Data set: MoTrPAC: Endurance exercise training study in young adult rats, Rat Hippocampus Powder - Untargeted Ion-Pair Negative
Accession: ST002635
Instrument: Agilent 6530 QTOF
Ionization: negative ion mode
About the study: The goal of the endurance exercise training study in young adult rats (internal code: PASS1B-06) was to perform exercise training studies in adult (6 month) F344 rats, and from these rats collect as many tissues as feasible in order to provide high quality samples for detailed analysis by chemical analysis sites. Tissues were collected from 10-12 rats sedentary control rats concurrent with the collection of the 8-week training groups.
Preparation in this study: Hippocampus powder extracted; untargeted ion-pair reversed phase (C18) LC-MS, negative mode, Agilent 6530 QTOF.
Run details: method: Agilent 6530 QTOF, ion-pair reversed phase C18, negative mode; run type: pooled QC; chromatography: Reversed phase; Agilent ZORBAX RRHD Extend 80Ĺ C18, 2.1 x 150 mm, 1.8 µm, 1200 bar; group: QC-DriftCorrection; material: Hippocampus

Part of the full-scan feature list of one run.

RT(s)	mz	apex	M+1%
521	901.032	1.3e3	-
521	362.051	1.3e3	-
521	690.033	1.3e3	-
521	116.930	1.1e3	-
522	557.283	2.4e3	35
522	614.048	1.5e3	-
522	509.994	1.2e3	-
522	531.981	1.2e3	-
522	617.021	1.2e3	-
523	130.944	1.7e3	-
523	600.989	1.3e3	-
525	306.077	2.7e3	-
525	875.201	1.4e3	77
525	505.000	1.1e3	-
526	853.219	3.0e3	36
526	528.138	1.8e3	-
526	161.914	1.0e3	-
528	463.010	1.1e3	-
529	517.287	3.7e3	30
540	693.003	1.6e3	-
541	982.017	2.6e3	32
541	676.971	2.4e3	-
541	430.958	1.8e3	-
541	802.170	1.4e3	-
541	892.995	1.1e3	-
541	708.993	1.1e3	-
541	733.937	1.1e3	-
542	974.032	2.5e3	36
542	844.211	2.2e3	-
542	711.947	2.2e3	50
542	871.021	2.0e3	-
542	1091.066	1.5e3	117
542	652.059	1.4e3	-
542	939.038	1.3e3	-
542	1101.551	1.3e3	-
542	482.018	1.1e3	-
542	255.189	1.1e3	-
544	667.064	3.3e3	38
544	636.129	2.5e3	-
544	844.357	1.7e3	-
544	275.088	1.7e3	-
544	59.015	1.5e3	-
544	739.027	1.1e3	-
544	753.084	1.1e3	-
545	666.947	3.0e3	36
545	980.848	2.3e3	124
545	1090.567	2.3e3	-
545	928.048	1.3e3	-
545	845.212	1.2e3	-
546	61.989	3.6e3	-
546	561.313	3.2e3	-
546	261.073	2.7e3	-
546	773.197	2.5e3	33
546	974.201	2.4e3	37
546	671.078	1.8e3	-
546	1002.169	1.7e3	-
546	651.099	1.5e3	-
546	996.176	1.2e3	-
546	1103.245	1.1e3	-
546	733.050	1.1e3	-
546	931.204	1.1e3	-
547	773.063	2.4e3	-
547	738.896	1.4e3	-
549	247.057	1.5e3	-
549	677.089	1.0e3	-
550	1038.021	3.7e3	24
550	1119.233	3.6e3	60
550	117.019	2.6e3	-
550	1141.215	2.2e3	-
551	397.036	2.0e3	-
551	257.027	1.4e3	-
551	391.018	1.2e3	-
554	629.136	3.3e3	-
554	1033.215	2.9e3	50
554	1077.178	2.4e3	53
554	304.062	1.5e3	-
555	632.100	5.1e3	-
555	645.334	4.6e3	35
555	654.083	4.4e3	-
555	768.127	3.7e3	-
555	865.118	3.3e3	-
555	866.143	3.3e3	34
555	421.064	3.0e3	-
555	843.137	2.8e3	-
555	676.062	2.4e3	-
555	648.310	2.0e3	-
555	1076.150	1.8e3	-
555	1071.168	1.2e3	-
555	528.024	1.2e3	-
555	130.945	1.1e3	-
556	557.092	4.4e3	-
556	236.024	2.5e3	-
556	443.046	2.1e3	-
556	790.109	1.7e3	-
556	1099.158	1.5e3	44
556	888.125	1.4e3	51
556	1093.145	1.3e3	-
556	1001.146	1.1e3	-
556	860.129	1.1e3	55
557	1079.177	3.2e3	44
